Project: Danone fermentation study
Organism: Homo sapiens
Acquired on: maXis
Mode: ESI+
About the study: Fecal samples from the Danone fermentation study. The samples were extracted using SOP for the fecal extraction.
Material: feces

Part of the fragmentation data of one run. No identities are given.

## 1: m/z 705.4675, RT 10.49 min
87.0438 9
117.0882 4
158.9637 12
226.9512 25
329.1977 4
362.9251 10
365.1331 11
389.2555 4
409.2682 4
430.9107 25
445.2770 4
496.3271 4
498.8982 4
503.3203 4
561.3636 4
563.3790 6
566.8840 5
621.4225 4
686.8030 4
687.1370 5
690.7981 4
705.4685 100

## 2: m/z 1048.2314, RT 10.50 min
158.9568 1
200.9555 1
226.9529 4
313.2006 1
362.9212 1
364.9870 1
365.1275 1
422.8898 1
430.9205 1
564.3749 1
621.4227 1
853.6036 1
960.1501 1
1014.3993 1
1018.7130 1
1019.7253 1
1024.1881 2
1024.7091 1
1044.2167 1
1044.7386 1
1045.2518 5
1045.7473 3
1045.9901 1
1046.2274 2
1046.3049 1
1046.4164 1
1046.7090 34
1048.2310 100

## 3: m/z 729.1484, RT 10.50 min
158.9662 4
165.8535 2
218.9178 2
226.9503 7
271.1521 3
305.8785 2
420.8894 2
430.9134 3
641.0021 2
660.9424 2
685.3618 5
685.4408 71
686.4402 37
687.4423 7
704.9631 3
705.4661 18
705.8040 14
706.1528 100
706.4877 94
706.7210 2
706.8216 68
707.1534 31
707.4902 18
707.6063 2
707.8183 5
725.4826 6
726.1656 5
727.4744 27

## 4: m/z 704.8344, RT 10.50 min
158.9635 36
226.9509 100
305.8738 17
362.9274 25
365.1347 19
366.1374 11
430.9142 74
431.9159 14
447.2961 10
498.9057 16
505.3330 11
603.4059 10
679.4648 14
702.4757 10
704.8411 15

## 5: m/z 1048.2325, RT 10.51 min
158.9628 1
226.9519 3
313.2025 1
362.9320 1
430.9144 1
737.4915 1
780.5203 1
786.5237 1
795.5640 1
952.6625 1
970.6902 1
989.5257 1
1017.6851 1
1018.1646 1
1023.6853 2
1024.1875 1
1025.2159 1
1039.6526 1
1044.2229 1
1044.6680 1
1044.7639 1
1045.2509 3
1045.7499 3
1045.8517 1
1046.2584 3
1046.5548 1
1046.7035 25
1048.2322 100

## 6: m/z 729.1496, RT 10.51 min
226.9473 6
685.4383 39
686.4349 18
687.4481 5
695.2346 2
704.4638 2
705.4727 10
705.8047 9
705.9186 2
706.1499 97
706.4861 100
706.7400 4
706.8212 68
707.0270 3
707.1542 40
707.4861 11
707.7618 2
708.1610 2
710.7659 2
725.1669 3
725.4810 4
725.8275 6
727.4764 17

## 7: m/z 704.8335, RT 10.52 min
117.0933 18
158.9647 20
226.9517 100
294.9377 11
305.8726 13
313.1959 11
362.9279 25
365.1374 30
430.9094 49
498.9035 13
563.3939 11
698.8219 9
699.1599 14
701.6470 11
704.8347 22

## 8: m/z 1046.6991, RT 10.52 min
99.0770 4
158.9602 4
200.9526 4
226.9523 34
362.9238 11
363.9360 4
430.9119 23
498.8978 4
500.9001 3
621.4193 3
702.8704 5
737.4916 4
770.8588 4
795.5596 5
808.9105 3
838.8613 4
907.8406 6
911.6157 5
995.1740 4
997.6886 4
1023.6699 4
1024.1694 4
1024.2548 3
1024.6986 4
1036.7567 3
1043.3433 4
1044.2560 6
1046.7134 100

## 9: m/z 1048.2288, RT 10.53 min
158.9633 1
226.9511 3
270.9668 1
271.1484 1
294.9416 1
336.9294 1
362.9270 1
430.9103 1
447.3008 1
475.9377 1
505.3255 1
563.3647 1
719.4738 1
737.5032 1
770.8647 1
795.2068 1
853.5864 1
995.2001 1
1018.1591 1
1024.2063 1
1044.7389 1
1045.2632 3
1045.7388 2
1045.8217 1
1046.2314 1
1046.5474 1
1046.7072 16
1048.2294 100

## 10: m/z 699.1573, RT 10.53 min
81.0327 14
90.9775 11
117.0907 31
158.9647 40
175.1319 13
215.1501 11
226.9511 100
247.8262 17
267.1798 12
286.8528 12
305.8727 22
351.2202 15
380.2485 24
389.2444 17
409.2669 25
430.9124 43
438.2886 35
447.2924 24
496.3343 21
498.8954 11
554.3757 11
563.3853 13
566.8868 16
621.4131 15
695.4739 21
696.1430 27
696.4655 22
696.8046 16

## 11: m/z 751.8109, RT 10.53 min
158.9651 29
226.9518 47
243.9349 11
255.8939 12
288.9554 13
345.2008 12
431.2711 11
437.2088 18
472.2904 16
647.4510 11
694.3499 11
705.8035 12
706.0485 13
706.1442 100
706.4947 96
706.8225 94
707.1456 56
707.5013 16
709.3874 25
711.3940 13
733.4642 12
748.5120 54
748.8269 37
749.1639 15
749.5006 92
749.8401 87
749.9933 17
750.1689 54

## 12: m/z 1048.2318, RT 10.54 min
87.0459 1
216.9225 1
226.9528 3
362.9308 1
420.8861 1
503.3232 1
559.5172 1
566.8853 1
621.4176 1
795.5458 1
912.6333 1
948.4692 1
1023.7053 1
1024.2020 1
1044.7336 1
1045.2583 3
1045.7526 3
1046.2581 2
1046.3926 1
1046.5485 1
1046.7043 12
1048.2318 100

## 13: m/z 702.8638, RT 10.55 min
81.0328 21
157.1185 14
158.9627 37
186.1219 30
226.9511 100
244.1655 17
248.1672 17
267.1732 20
273.1882 36
305.8722 31
362.9196 27
363.9098 18
365.1319 22
389.2487 20
409.2538 15
430.9130 69
438.2901 21
467.3107 25
496.3349 15
505.3293 15
554.8729 15
563.3748 15
564.3659 14
679.4649 18
680.4634 18
699.4534 22
699.9669 16

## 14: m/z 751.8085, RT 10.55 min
158.9515 10
183.9592 10
226.9478 21
313.2009 11
322.7108 10
337.0970 10
437.1967 12
438.1998 11
561.3583 10
705.4733 10
706.1519 100
706.4872 83
706.8121 64
707.1522 16
707.4911 28
707.8358 21
709.3817 27
710.3467 10
710.3851 12
724.8220 11
725.4832 10
725.8289 13
748.5283 14
749.1726 17
749.5027 66
749.8430 60
749.9684 14
750.1758 21

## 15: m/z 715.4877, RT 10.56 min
90.9744 14
99.0788 10
158.9647 40
185.1129 10
226.9490 70
260.9431 12
337.1034 17
357.2264 12
362.9264 22
379.9081 12
430.9091 39
447.9164 32
516.8585 11
583.8829 15
619.1234 11
678.3819 11
679.4628 14
711.4807 15
711.8170 16
712.1470 42
712.4844 22
712.9681 31
713.2701 14
713.3919 14
713.4586 37
713.5536 14
713.9839 15
715.4859 100

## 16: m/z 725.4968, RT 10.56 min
90.9781 3
158.9614 2
226.9473 3
420.8831 2
685.4384 40
686.4459 14
687.4480 4
704.4724 3
705.4669 5
705.7750 3
705.8185 5
706.1538 97
706.4893 100
706.8223 66
707.1533 22
707.4887 10
721.3691 2
721.4728 3
721.6207 4
721.8245 4
722.4766 3
723.5333 3
723.9950 5
725.4970 15

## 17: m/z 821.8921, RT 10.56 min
87.0439 10
158.9638 15
226.9268 8
226.9515 39
337.1125 5
362.8972 6
362.9296 6
424.0486 5
484.9820 6
685.4343 10
706.1414 5
706.4886 10
706.8225 10
707.1765 6
721.1465 5
769.8520 6
777.4844 5
786.0272 7
786.5242 5
789.5629 5
797.5491 5
797.8275 6
802.8745 13
818.6189 6
819.7525 5
819.9399 8
820.2447 19
821.8900 100

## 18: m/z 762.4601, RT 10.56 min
101.0710 100
102.0738 7
158.9636 22
173.0788 5
200.9526 11
218.9206 7
226.9514 39
333.2839 6
336.9227 6
353.0148 6
362.9319 8
375.0506 5
421.2375 6
693.3405 6
706.0479 6
706.1588 42
706.4811 57
706.7409 6
706.8199 40
707.1342 8
707.5045 21
716.1477 6
726.2574 6
758.5012 8
759.1754 6
760.4951 5
760.5279 6
760.8221 14

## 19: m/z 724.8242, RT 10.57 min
226.9524 4
362.9234 2
430.9191 3
685.4349 28
686.4377 12
687.4551 3
706.1520 84
706.2333 3
706.4084 2
706.4880 100
706.8253 47
707.1540 20
720.8213 3
721.1710 6
721.5040 7
721.8353 4
722.5105 2
724.8230 21

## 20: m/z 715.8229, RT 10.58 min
81.0331 9
90.9774 18
99.0814 9
158.9673 14
175.1366 10
177.0146 10
226.9513 72
242.9280 10
259.1253 9
315.2003 13
362.9288 19
375.3003 9
400.0689 12
420.8748 9
430.9066 20
444.9371 12
447.9065 10
455.9751 10
641.9482 9
700.8627 9
711.8075 10
712.4632 26
712.7999 15
712.9709 11
713.4454 20
713.4819 22
713.9935 13
715.8198 100

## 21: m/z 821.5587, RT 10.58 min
109.8621 12
158.9700 16
226.9539 62
362.9426 11
421.2708 10
430.9210 16
515.8826 16
529.9540 12
560.0241 11
706.4913 29
706.8235 14
742.0088 11
784.8209 10
786.0491 15
786.5228 12
796.2294 11
798.0660 13
798.2198 15
799.2036 16
801.4583 11
802.8862 20
803.2178 15
806.2230 10
807.4728 10
818.2557 14
818.9578 12
819.9073 14
821.5549 100

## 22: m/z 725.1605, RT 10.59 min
226.9515 3
420.8846 3
679.4734 3
685.4380 37
686.4398 18
687.4435 8
705.2875 2
705.4656 7
705.7096 2
705.8069 3
706.0838 3
706.1514 89
706.3069 3
706.4870 100
706.7316 3
706.8201 55
707.1572 25
707.4894 4
707.5605 2
707.8120 3
721.1655 4
721.5046 6
721.6333 3
721.8343 2
721.9637 2
722.1599 3
723.4912 3
725.1558 35

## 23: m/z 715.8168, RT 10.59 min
87.0481 10
158.9662 20
208.9609 8
215.1448 8
226.9517 47
228.1452 7
243.9362 14
315.2055 8
337.1048 11
362.9291 13
371.1505 11
375.0068 8
416.9108 7
427.2786 12
430.9171 9
437.2861 12
447.9053 13
648.5524 11
700.2117 8
701.5856 12
711.5400 10
712.4923 13
713.1631 8
713.2408 8
713.4180 9
713.4485 11
713.7534 8
715.8236 100

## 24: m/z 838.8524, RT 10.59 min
90.9799 4
158.9625 13
173.0780 5
226.9515 100
227.9540 5
228.9567 4
294.9362 9
298.9757 5
301.2091 4
362.9288 28
429.3129 4
430.9157 17
498.8934 6
500.9605 4
566.8868 22
634.8775 14
702.8603 11
706.1662 4
706.4929 4
707.1633 5
725.0770 4
770.8533 7
771.8859 4
823.3148 5
834.8148 4
836.0728 4
836.5282 8
836.5588 10

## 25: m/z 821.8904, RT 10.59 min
150.1320 6
200.1248 10
226.9534 51
320.8630 7
339.1517 7
371.2497 6
382.1206 6
396.9227 6
447.9121 6
488.8799 6
495.9120 8
498.9003 8
583.8918 8
706.1646 7
707.1601 9
770.5376 7
782.9969 7
786.0093 8
786.5420 10
799.2096 6
802.8884 8
803.9008 7
818.9111 13
819.5487 7
819.5954 7
820.1459 6
820.2363 7
821.8873 100

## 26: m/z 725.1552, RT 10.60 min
226.9561 4
420.8907 3
685.4372 31
686.4413 15
687.4432 2
705.8027 3
706.1514 88
706.4859 100
706.8247 59
707.1005 2
707.1541 20
707.4880 10
721.4678 3
721.4977 3
721.8204 2
722.5065 3
723.1624 2
725.1578 50

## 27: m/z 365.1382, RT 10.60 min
90.9769 15
91.9771 1
145.0290 1
158.9622 12
159.9709 1
163.0775 1
226.9499 13
230.9882 1
231.0203 1
243.1025 1
249.1043 1
298.9852 1
325.1975 1
363.2352 1
365.1357 100

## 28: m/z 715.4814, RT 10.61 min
150.1303 7
158.9681 9
226.9501 45
337.0872 8
350.2091 8
362.9224 11
430.9391 7
442.8803 10
445.2782 7
673.6426 8
680.7760 8
681.1587 7
699.5531 8
700.7425 10
702.9623 10
711.2719 7
711.4611 8
711.5575 8
711.8283 30
712.1261 7
712.1650 9
712.4359 7
712.4818 16
713.3810 15
713.5015 9
713.5731 7
713.7713 8
715.4811 100

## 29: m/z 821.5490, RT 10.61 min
226.9513 85
227.9634 10
258.1567 11
266.1949 11
286.9932 11
344.0243 11
365.7108 11
481.3010 11
573.3841 12
649.4212 11
677.4552 15
682.9526 11
683.9665 12
685.4271 16
704.9273 11
706.4815 18
709.7023 11
757.2401 13
785.5298 12
786.0217 17
802.5347 13
802.8978 21
806.8820 29
807.8725 14
818.5576 18
818.6393 14
819.8972 10
821.5500 100

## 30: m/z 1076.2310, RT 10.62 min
157.1120 8
226.9520 100
298.9655 10
362.9254 46
393.9329 7
430.8565 10
430.9089 39
431.9209 9
498.8917 14
533.3264 7
566.8975 14
569.9699 8
634.8983 7
770.7823 9
770.8614 7
838.8397 10
906.8246 12
1009.0963 7
1024.1971 11
1047.2069 9
1047.7317 88
1048.2360 60
1048.7267 39
1049.2552 7
1053.1995 9
1073.7498 10
1074.2510 9
1076.2233 91

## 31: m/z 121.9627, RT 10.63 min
80.9431 2
103.9561 1
121.9659 100

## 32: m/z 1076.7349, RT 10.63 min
158.9628 16
226.9517 81
265.9601 10
284.8852 5
294.9394 8
297.0058 5
362.9201 10
363.9258 8
430.9181 30
434.9254 5
498.8986 16
702.8591 9
706.1688 8
732.9677 7
770.8505 5
800.8546 5
838.8414 10
979.1341 6
1046.7201 6
1047.1908 8
1047.7329 40
1048.2302 57
1048.7528 30
1049.2347 10
1073.7452 5
1074.7393 7
1075.2072 7
1076.7355 100

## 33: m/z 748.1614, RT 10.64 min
158.9639 12
175.0395 10
226.9514 31
227.9600 11
270.9753 12
437.1951 20
447.8825 11
661.5626 9
706.1587 28
706.4932 45
706.8347 30
707.1613 28
707.4963 12
710.3847 11
720.1377 9
724.8181 51
725.1573 100
725.4878 46
725.6215 10
725.8140 41
726.1569 31
744.5090 30
744.8539 19
744.8983 15
745.1726 18
745.2892 10
746.1736 15
746.5000 10

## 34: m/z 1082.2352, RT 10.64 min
158.9611 23
201.1208 10
226.9515 54
256.9564 7
337.1013 13
340.0463 8
420.8978 8
430.9126 13
498.9139 8
661.6029 8
689.2659 8
707.4880 9
794.1707 8
880.9676 9
945.9055 10
1040.2629 8
1046.7135 14
1046.8883 8
1047.2263 10
1047.7437 92
1048.0585 11
1048.2328 100
1048.7343 70
1049.2600 13
1049.7380 8
1077.7345 22
1078.2543 41
1082.2357 10

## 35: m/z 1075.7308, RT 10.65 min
226.9503 41
284.9164 5
337.0981 8
362.9285 33
430.9195 13
431.9231 9
480.9304 5
634.8768 7
704.8696 6
770.8497 8
823.4073 6
838.8552 10
861.2477 5
906.8309 6
907.8245 6
1046.7079 7
1047.5592 5
1047.7262 17
1048.2177 22
1048.7521 7
1049.2240 6
1052.7031 7
1053.2229 10
1053.7388 10
1073.2544 5
1073.7214 9
1073.7682 13
1075.7334 100

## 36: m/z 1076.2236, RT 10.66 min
158.9667 7
226.9520 34
270.9710 3
298.9725 3
362.9292 12
430.9089 10
566.8910 7
671.1086 3
702.8627 5
758.9617 3
770.8522 6
838.8677 3
906.8331 4
1023.5030 3
1024.6154 3
1047.7117 7
1047.7488 7
1048.1552 4
1048.2344 17
1048.7102 5
1048.7611 6
1052.7382 8
1053.7294 4
1071.6965 4
1073.2745 3
1073.8640 3
1074.2500 5
1076.2289 100

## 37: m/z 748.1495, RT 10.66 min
158.9668 19
200.9522 26
226.9525 31
430.9168 25
472.8918 15
474.9495 14
482.3246 9
498.9007 15
609.4183 9
689.7483 10
706.1660 45
706.4804 41
706.8240 47
707.1622 12
707.7953 11
709.3755 33
716.8392 9
724.8198 96
725.1550 91
725.4939 100
725.8246 68
726.1644 44
726.4949 19
744.1826 9
744.4882 24
744.8331 32
745.1757 20
745.5009 21

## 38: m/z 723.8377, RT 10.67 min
177.0198 8
216.9241 7
226.9542 27
685.4377 100
686.4410 13
687.4509 9
705.8181 6
706.1536 88
706.4843 81
706.7549 7
706.8241 17
707.1540 11
720.4449 7
721.1615 6
721.6501 6

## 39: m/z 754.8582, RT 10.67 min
135.0073 12
158.9608 23
216.9241 11
226.9535 68
297.0791 11
331.1445 11
362.9190 19
430.9160 13
567.8677 11
568.3937 13
678.8828 13
706.1531 93
706.3567 13
706.4805 100
706.8242 72
707.1082 14
707.1649 21
710.3929 18
711.4119 21
714.0790 13
720.4965 14
735.7230 15
751.4594 13
751.5190 14
751.6126 13
752.4434 15
752.5356 19
753.0189 11

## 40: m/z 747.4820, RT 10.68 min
90.9770 7
158.9679 9
200.9538 13
226.9530 56
269.0165 6
294.9748 7
387.9339 7
430.9214 16
472.8981 9
706.1360 7
706.4962 36
706.8262 23
721.2508 9
721.6351 8
724.8135 53
725.1487 45
725.4910 100
725.8276 56
726.1656 18
726.5113 17
726.8299 7
744.1552 18
744.4930 25
744.6712 6
744.8308 16
745.1748 15
745.4459 7
745.6043 12

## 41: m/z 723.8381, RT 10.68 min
87.0454 10
158.9640 16
186.1225 14
200.1272 10
226.9489 22
286.8563 10
619.4037 12
685.3130 11
685.4318 77
686.4298 40
687.4443 16
704.4686 10
706.0515 11
706.1467 93
706.4078 14
706.4851 100
706.8168 42
707.1543 23
720.4825 12
721.4995 19
721.6404 11
723.8382 10

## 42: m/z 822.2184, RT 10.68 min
158.9520 9
226.9491 29
244.1647 9
294.9401 15
362.9215 9
379.9123 10
397.2183 9
438.1990 12
535.1779 9
680.9728 10
685.4285 10
706.4986 13
720.8016 10
724.6486 14
726.4355 10
729.3458 9
785.4990 20
798.0344 9
798.5339 11
803.5527 14
806.2346 9
807.2267 19
818.2141 15
818.8911 22
819.2554 10
819.5702 21
820.5564 34
822.2171 100

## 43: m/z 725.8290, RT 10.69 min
158.9646 2
420.8820 2
685.4362 24
686.4354 12
687.4627 2
706.1506 40
706.4108 2
706.4859 39
706.5731 3
706.7271 2
706.8181 27
707.1575 10
707.4990 3
707.8292 2
722.4744 3
723.1476 3
723.5010 2
723.8408 4
723.9950 5
724.1700 3
724.2123 2
724.2545 5
725.8292 100

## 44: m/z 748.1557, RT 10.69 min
154.9599 10
158.9355 9
226.9502 35
268.9364 11
268.9679 11
474.9404 10
647.4719 9
690.4835 8
706.1527 38
706.4836 26
706.8088 31
707.1433 19
709.4028 16
711.3710 12
711.4897 8
724.8168 70
725.1532 98
725.4951 87
725.8269 100
726.1597 59
726.4961 26
730.6503 11
732.6387 10
744.4910 36
744.8327 31
745.1611 25
745.5624 10
745.5996 9

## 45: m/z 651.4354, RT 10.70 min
107.9627 3
158.9634 7
194.1217 3
226.9516 13
243.9381 3
311.9279 4
337.1044 100
338.1082 24
339.1093 2
362.9279 3
379.9248 3
430.9156 3
447.9082 5
515.9023 3
569.9011 3
647.4703 2
647.7473 3
648.3793 3
648.4331 11
648.4882 2
648.7850 3
649.4124 5
649.8635 2
651.4431 10

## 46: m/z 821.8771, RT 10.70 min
158.9637 23
226.9480 58
345.1186 9
362.9191 12
430.9122 21
685.4320 17
706.1460 14
706.4916 8
712.4648 9
772.8247 9
782.0447 9
785.5013 11
786.5046 19
786.5436 19
797.7949 9
797.8499 13
798.5608 9
802.1923 14
804.4072 9
818.2258 18
818.5016 12
818.8833 11
819.2013 9
819.5871 13
819.6568 12
819.8920 9
820.2377 10
821.8846 100

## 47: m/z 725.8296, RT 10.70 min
226.9518 3
420.8916 3
679.4525 1
685.4393 17
686.4410 9
705.4688 2
706.0925 3
706.1523 24
706.4819 22
706.8181 11
707.1556 7
722.4778 2
723.1539 1
723.4958 3
723.8527 3
724.0057 2
724.1585 1
725.8304 100

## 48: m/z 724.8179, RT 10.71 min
226.9535 4
273.1871 3
429.2819 3
685.4382 21
686.4388 11
706.1544 28
706.4902 32
706.8226 19
707.1563 9
721.5090 5
721.9791 3
722.4795 2
723.1547 5
724.8144 100

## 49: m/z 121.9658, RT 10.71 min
120.9905 3
121.0815 2
121.9663 100
122.0958 47

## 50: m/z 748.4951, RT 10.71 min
90.9762 14
158.9648 16
200.9482 14
226.9533 71
362.9281 13
676.8053 10
693.3530 13
701.4821 10
706.1652 21
706.4847 24
706.8212 14
707.1650 11
709.3815 22
710.3674 9
721.3109 9
724.8130 45
725.0960 11
725.1517 98
725.4855 100
725.8291 91
726.1678 66
726.4935 36
727.5122 9
744.8301 11
745.1747 29
745.5322 9
746.5136 9
748.4933 13

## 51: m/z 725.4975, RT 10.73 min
216.9214 1
226.9479 1
371.2433 1
679.4625 1
685.4391 13
686.4399 6
687.4418 1
706.1496 10
706.4843 11
706.8185 7
707.1430 2
721.9796 1
723.8462 1
725.4967 100
